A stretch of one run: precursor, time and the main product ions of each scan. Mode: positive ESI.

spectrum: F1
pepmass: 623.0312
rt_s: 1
mz: [194.960, 204.972, 212.917, 243.938, 270.004, 274.931, 289.945, 290.928, 331.951, 349.961, 352.942, 391.386, 393.972, 395.966, 405.087, 413.975, 415.976, 455.989, 457.986, 475.995, 477.991, 478.992, 538.012, 540.005, 541.007, 558.016, 560.018, 623.032]
intensity: [13, 12, 12, 12, 17, 15, 17, 20, 37, 15, 13, 12, 35, 13, 12, 14, 20, 37, 25, 21, 50, 15, 12, 100, 25, 37, 13, 73]

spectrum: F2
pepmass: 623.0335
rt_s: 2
mz: [123.012, 248.970, 269.932, 271.001, 274.924, 285.829, 329.954, 352.951, 373.969, 376.947, 393.970, 396.832, 415.974, 416.963, 418.995, 434.998, 455.986, 457.993, 475.995, 477.994, 493.996, 496.011, 540.008, 541.006, 558.020, 559.018, 611.582, 623.032]
intensity: [14, 15, 10, 14, 11, 14, 13, 12, 11, 12, 13, 13, 16, 12, 16, 13, 28, 15, 36, 33, 10, 14, 100, 27, 16, 12, 13, 96]

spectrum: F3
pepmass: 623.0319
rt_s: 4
mz: [185.952, 245.997, 246.927, 287.946, 289.947, 292.931, 311.004, 329.955, 333.945, 334.947, 338.145, 352.965, 374.018, 391.960, 393.968, 395.970, 413.972, 415.975, 455.990, 475.993, 477.987, 478.988, 540.008, 541.015, 558.023, 559.017, 623.034]
intensity: [18, 16, 15, 11, 16, 17, 15, 10, 14, 15, 16, 18, 11, 12, 21, 20, 19, 33, 17, 19, 36, 13, 79, 22, 32, 12, 100]

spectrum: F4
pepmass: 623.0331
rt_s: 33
mz: [241.132, 266.868, 291.935, 331.949, 351.967, 352.954, 368.764, 373.971, 374.000, 393.971, 395.961, 413.976, 435.993, 442.919, 455.989, 457.982, 469.144, 475.989, 477.989, 480.190, 540.006, 541.012, 558.017, 623.033]
intensity: [12, 13, 13, 8, 16, 15, 13, 19, 12, 32, 13, 13, 12, 12, 31, 19, 12, 13, 32, 12, 81, 24, 27, 100]

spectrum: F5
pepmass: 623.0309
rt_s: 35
mz: [136.064, 167.937, 168.002, 229.925, 243.934, 269.929, 289.940, 290.937, 331.956, 332.948, 349.977, 351.962, 353.955, 354.938, 393.971, 394.978, 413.982, 455.985, 456.981, 476.006, 477.988, 478.037, 478.995, 540.004, 541.004, 558.028, 559.011, 623.032]
intensity: [13, 20, 14, 16, 17, 18, 16, 18, 17, 15, 17, 18, 12, 12, 35, 13, 12, 33, 24, 21, 48, 20, 20, 90, 20, 54, 11, 100]

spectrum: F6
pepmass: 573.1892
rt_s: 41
mz: [88.105, 97.028, 112.050, 127.086, 152.056, 189.083, 196.897, 199.112, 208.057, 213.128, 216.105, 217.116, 225.091, 226.068, 258.110, 298.091, 298.130, 299.093, 300.093, 314.076, 339.213, 343.204, 347.022, 387.177, 415.037, 458.212, 462.104, 571.251]
intensity: [3, 6, 6, 4, 7, 6, 3, 3, 4, 3, 3, 4, 3, 13, 3, 100, 5, 15, 5, 3, 4, 3, 3, 4, 3, 4, 4, 4]

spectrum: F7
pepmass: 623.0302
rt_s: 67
mz: [99.997, 103.007, 212.915, 232.918, 252.932, 274.840, 288.997, 289.941, 309.954, 331.947, 333.946, 344.930, 351.957, 352.081, 394.963, 398.966, 413.970, 415.972, 416.020, 455.986, 475.996, 477.989, 516.442, 540.007, 541.005, 558.015, 603.009, 623.027]
intensity: [15, 15, 14, 14, 16, 14, 16, 23, 19, 28, 16, 14, 18, 16, 15, 16, 37, 34, 15, 61, 44, 50, 14, 100, 21, 24, 15, 83]

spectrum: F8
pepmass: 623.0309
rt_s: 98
mz: [185.954, 227.991, 289.945, 290.926, 294.945, 331.955, 358.221, 366.728, 393.974, 394.996, 395.968, 413.977, 415.966, 435.977, 438.821, 446.713, 455.985, 466.485, 476.000, 477.558, 477.986, 478.041, 478.906, 540.003, 541.011, 542.014, 558.015, 623.032]
intensity: [13, 13, 14, 12, 12, 20, 15, 13, 26, 12, 21, 18, 17, 12, 13, 12, 18, 12, 25, 13, 52, 12, 14, 58, 29, 12, 39, 100]

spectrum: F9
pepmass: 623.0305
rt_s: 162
mz: [103.001, 125.996, 173.970, 197.967, 198.115, 208.970, 227.937, 233.068, 267.931, 289.968, 309.951, 311.951, 330.964, 373.997, 393.971, 400.957, 413.193, 413.976, 416.960, 455.989, 458.014, 475.991, 477.993, 478.984, 540.008, 558.018, 605.316, 623.030]
intensity: [17, 16, 17, 15, 14, 15, 19, 16, 15, 16, 17, 18, 17, 15, 26, 16, 16, 17, 15, 20, 18, 55, 37, 17, 89, 46, 16, 100]

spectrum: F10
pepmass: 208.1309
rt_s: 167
mz: [90.903, 103.970, 121.023, 121.070, 128.120, 129.051, 133.015, 140.046, 141.060, 146.108, 167.059, 168.069, 172.063, 174.987, 181.079, 182.080, 183.091, 184.100, 192.068, 193.069, 196.065]
intensity: [8, 14, 8, 13, 13, 10, 9, 12, 13, 12, 14, 100, 22, 14, 9, 10, 13, 8, 13, 11, 27]

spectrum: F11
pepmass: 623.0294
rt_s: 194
mz: [165.024, 224.978, 245.053, 245.936, 299.104, 308.929, 315.318, 320.805, 329.978, 333.116, 349.967, 351.960, 391.985, 398.806, 413.975, 414.070, 415.972, 416.960, 418.926, 455.991, 468.006, 475.997, 477.989, 518.022, 540.010, 541.011, 558.018, 623.031]
intensity: [17, 16, 16, 20, 21, 16, 16, 16, 16, 19, 25, 16, 17, 16, 22, 20, 22, 21, 16, 25, 16, 38, 28, 19, 78, 53, 33, 100]

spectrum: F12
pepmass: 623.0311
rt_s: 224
mz: [86.101, 217.080, 233.012, 246.986, 249.981, 268.920, 274.932, 349.017, 351.957, 352.945, 373.956, 387.760, 391.979, 413.977, 415.967, 416.959, 420.999, 458.969, 475.993, 477.987, 493.885, 532.263, 540.007, 557.208, 558.014, 564.075, 621.332, 623.029]
intensity: [15, 13, 12, 11, 21, 13, 12, 12, 30, 13, 13, 12, 14, 12, 19, 12, 13, 12, 28, 20, 12, 12, 72, 12, 33, 14, 12, 100]

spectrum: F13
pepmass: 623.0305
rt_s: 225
mz: [145.054, 157.095, 230.132, 235.108, 240.145, 243.961, 247.922, 248.976, 287.951, 290.929, 300.163, 307.948, 316.918, 358.149, 393.976, 406.480, 413.978, 426.975, 455.984, 457.001, 475.991, 477.989, 540.007, 541.005, 558.019, 559.019, 560.022, 623.029]
intensity: [23, 19, 22, 18, 18, 18, 18, 20, 21, 18, 25, 17, 17, 16, 57, 17, 28, 18, 24, 19, 26, 43, 80, 45, 81, 27, 17, 100]

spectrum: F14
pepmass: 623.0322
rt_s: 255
mz: [110.988, 183.108, 250.979, 263.120, 288.933, 335.016, 351.961, 386.884, 391.992, 393.971, 413.403, 413.975, 415.973, 455.987, 458.002, 477.992, 489.192, 493.996, 511.008, 512.227, 540.006, 541.007, 558.027, 559.005, 563.222, 620.552, 620.824, 623.031]
intensity: [23, 18, 19, 19, 20, 22, 18, 19, 20, 23, 19, 19, 27, 26, 21, 69, 20, 17, 18, 18, 78, 33, 36, 25, 19, 18, 20, 100]

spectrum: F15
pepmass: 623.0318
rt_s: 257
mz: [84.079, 103.005, 152.110, 158.912, 173.967, 182.968, 183.959, 194.943, 220.259, 248.908, 248.973, 249.830, 289.937, 331.952, 336.950, 370.028, 393.970, 413.277, 421.897, 435.972, 455.994, 475.991, 477.991, 540.007, 541.012, 558.015, 579.634, 623.034]
intensity: [12, 12, 12, 12, 12, 12, 14, 16, 13, 12, 12, 12, 12, 12, 12, 12, 36, 12, 14, 13, 16, 25, 43, 71, 25, 27, 13, 100]

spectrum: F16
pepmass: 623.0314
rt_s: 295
mz: [125.991, 186.964, 233.027, 247.045, 265.949, 289.944, 302.036, 334.957, 342.891, 351.957, 362.083, 371.973, 373.970, 381.169, 402.084, 415.968, 416.963, 457.976, 466.880, 475.994, 477.994, 478.998, 480.555, 540.007, 546.227, 558.016, 620.888, 623.032]
intensity: [17, 21, 17, 21, 18, 15, 19, 16, 16, 15, 15, 16, 19, 16, 21, 27, 19, 16, 16, 31, 29, 16, 19, 66, 16, 19, 16, 100]

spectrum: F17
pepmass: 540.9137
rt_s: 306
mz: [153.001, 154.002, 154.997, 200.954, 202.953, 204.963, 209.059, 209.833, 210.069, 230.054, 300.115, 302.994, 326.017, 352.946, 353.954, 354.944, 355.946, 365.013, 379.033, 380.036, 381.031, 381.082, 382.036, 445.926, 446.923, 457.952, 538.914, 540.914]
intensity: [30, 19, 14, 15, 24, 14, 14, 12, 19, 12, 13, 13, 14, 100, 39, 95, 20, 13, 73, 63, 80, 28, 35, 16, 13, 17, 29, 66]

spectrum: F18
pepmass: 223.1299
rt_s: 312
mz: [91.905, 100.932, 104.874, 107.053, 126.042, 143.046, 150.040, 152.047, 153.047, 170.061, 171.053, 178.054, 179.060, 180.036, 180.060, 181.078, 182.079, 183.084, 197.070, 198.078, 207.065, 208.063, 209.014]
intensity: [6, 11, 10, 10, 9, 9, 9, 9, 10, 10, 10, 10, 100, 6, 11, 7, 10, 7, 8, 13, 9, 10, 9]

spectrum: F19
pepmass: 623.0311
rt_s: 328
mz: [100.984, 106.965, 123.995, 186.963, 233.030, 269.932, 289.945, 291.941, 306.178, 310.003, 332.988, 351.966, 356.946, 370.958, 393.978, 394.036, 395.966, 409.728, 454.765, 455.984, 457.979, 464.220, 477.990, 540.003, 558.014, 563.461, 571.474, 623.030]
intensity: [17, 19, 16, 23, 18, 17, 25, 17, 19, 17, 16, 16, 18, 21, 40, 17, 23, 19, 15, 46, 32, 16, 52, 68, 19, 15, 17, 100]

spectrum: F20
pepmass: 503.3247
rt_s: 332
mz: [72.035, 100.075, 162.059, 202.085, 203.121, 209.082, 212.123, 219.098, 225.930, 227.157, 227.885, 232.836, 238.123, 243.040, 244.169, 245.172, 250.248, 260.165, 260.217, 263.114, 268.122, 278.961, 347.193, 354.936, 389.033, 396.052, 409.161, 460.233]
intensity: [11, 14, 12, 14, 14, 15, 12, 10, 10, 9, 19, 11, 13, 13, 100, 15, 11, 82, 15, 13, 12, 11, 10, 14, 10, 9, 27, 12]

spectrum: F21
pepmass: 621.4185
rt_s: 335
mz: [130.998, 149.010, 218.099, 232.927, 248.983, 249.991, 295.030, 310.994, 311.945, 313.052, 331.959, 334.790, 354.936, 371.019, 393.956, 395.989, 413.976, 424.793, 439.178, 455.969, 475.856, 477.990, 479.993, 540.004, 541.018, 558.015, 580.036, 621.417]
intensity: [13, 13, 16, 16, 15, 13, 13, 23, 14, 15, 19, 13, 13, 15, 16, 16, 14, 13, 13, 14, 16, 47, 13, 100, 24, 27, 13, 77]

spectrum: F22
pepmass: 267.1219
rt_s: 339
mz: [89.939, 92.063, 93.075, 94.077, 105.076, 118.043, 119.033, 144.044, 155.959, 156.088, 158.057, 159.068, 170.059, 172.077, 173.082, 183.067, 184.071, 185.083, 196.077, 197.085, 198.092, 199.090, 208.066, 210.091, 222.092, 225.109, 236.104, 239.124]
intensity: [10, 13, 11, 12, 14, 11, 12, 14, 15, 12, 12, 100, 11, 33, 12, 16, 32, 11, 18, 23, 21, 11, 11, 15, 12, 14, 23, 10]

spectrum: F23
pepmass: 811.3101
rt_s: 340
mz: [87.102, 199.106, 333.104, 361.739, 375.085, 398.151, 405.415, 409.085, 409.163, 410.880, 425.137, 425.211, 426.141, 427.138, 428.151, 440.884, 461.078, 498.854, 568.143, 574.057, 590.075, 649.154, 691.280, 693.289, 695.001, 712.116, 773.021, 777.820]
intensity: [3, 2, 3, 3, 2, 3, 2, 2, 4, 4, 100, 6, 29, 13, 3, 2, 3, 2, 3, 3, 3, 3, 2, 3, 3, 3, 2, 2]

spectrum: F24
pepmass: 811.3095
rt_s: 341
mz: [80.948, 187.076, 208.967, 226.124, 246.998, 278.158, 302.157, 366.260, 371.199, 392.192, 406.961, 409.165, 410.154, 424.207, 425.135, 426.138, 427.146, 428.130, 542.044, 542.692, 625.001, 653.696, 664.995, 726.987, 748.029, 762.506, 778.962, 809.232]
intensity: [7, 6, 7, 5, 4, 5, 7, 4, 5, 5, 5, 5, 6, 5, 100, 26, 17, 8, 5, 5, 5, 5, 7, 5, 6, 6, 5, 6]

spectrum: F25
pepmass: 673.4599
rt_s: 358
mz: [117.091, 141.105, 164.929, 192.992, 236.289, 267.267, 284.155, 295.139, 299.303, 316.886, 317.215, 337.228, 338.188, 339.172, 341.209, 342.207, 356.203, 359.216, 360.226, 361.218, 375.185, 441.953, 462.906, 469.072, 529.076, 629.073, 635.419, 653.074]
intensity: [15, 12, 15, 11, 12, 15, 11, 11, 11, 12, 11, 13, 13, 11, 69, 13, 11, 100, 21, 13, 12, 13, 13, 14, 15, 11, 11, 12]

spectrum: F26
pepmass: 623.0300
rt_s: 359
mz: [125.991, 230.923, 235.101, 244.950, 248.983, 253.979, 268.979, 269.938, 287.980, 308.189, 313.160, 326.175, 339.198, 364.333, 393.977, 413.971, 455.981, 459.947, 471.163, 475.988, 477.136, 477.986, 493.992, 540.006, 541.007, 558.014, 558.086, 623.036]
intensity: [18, 20, 16, 16, 16, 16, 15, 19, 18, 19, 17, 19, 15, 15, 23, 17, 22, 15, 17, 26, 16, 37, 18, 100, 26, 16, 15, 86]

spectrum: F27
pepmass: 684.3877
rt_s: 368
mz: [149.010, 254.153, 268.113, 268.169, 268.311, 269.035, 269.169, 270.185, 270.266, 270.295, 271.099, 271.187, 272.200, 273.202, 274.211, 296.291, 301.146, 342.012, 371.195, 379.216, 411.070, 425.043, 437.192, 438.202, 452.987, 455.210, 498.557, 514.708]
intensity: [5, 3, 4, 24, 3, 5, 4, 100, 5, 3, 3, 18, 41, 7, 5, 4, 3, 3, 3, 3, 5, 4, 21, 9, 4, 4, 3, 3]

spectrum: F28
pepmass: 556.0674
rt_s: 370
mz: [191.083, 203.078, 231.028, 241.057, 249.037, 260.172, 266.103, 270.191, 273.071, 284.198, 301.064, 302.064, 303.070, 318.061, 319.068, 329.056, 331.059, 346.059, 357.049, 361.081, 362.092, 363.088, 389.086, 421.103, 422.100, 438.192, 497.055, 556.071]
intensity: [10, 11, 18, 11, 10, 9, 11, 11, 15, 11, 11, 14, 10, 11, 13, 12, 9, 13, 9, 30, 12, 10, 13, 100, 43, 12, 10, 16]

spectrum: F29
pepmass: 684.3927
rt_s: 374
mz: [89.054, 110.069, 140.990, 150.845, 164.937, 184.075, 213.082, 270.184, 270.226, 271.187, 272.157, 272.202, 273.200, 284.054, 284.202, 290.967, 324.207, 340.154, 358.149, 361.252, 369.153, 369.440, 372.982, 415.284, 437.184, 552.792, 553.119, 622.043]
intensity: [10, 10, 14, 10, 15, 9, 10, 100, 18, 44, 14, 80, 14, 13, 11, 14, 10, 15, 11, 16, 11, 13, 9, 13, 15, 10, 11, 11]

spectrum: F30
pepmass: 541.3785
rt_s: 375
mz: [69.898, 143.027, 147.823, 159.067, 180.159, 184.075, 195.104, 208.904, 212.101, 214.154, 264.163, 269.113, 270.185, 271.189, 272.201, 272.259, 272.313, 273.204, 274.202, 284.203, 304.133, 370.193, 478.309]
intensity: [3, 2, 3, 2, 3, 3, 2, 2, 3, 3, 2, 3, 90, 25, 100, 2, 2, 28, 5, 3, 2, 2, 3]

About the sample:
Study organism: Homo sapiens
Mass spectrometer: maXis
Preparation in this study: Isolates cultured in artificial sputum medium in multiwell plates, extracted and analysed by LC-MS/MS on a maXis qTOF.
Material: culture
Medium: artificial sputum medium
Study: CF Strains ASM Media
Repository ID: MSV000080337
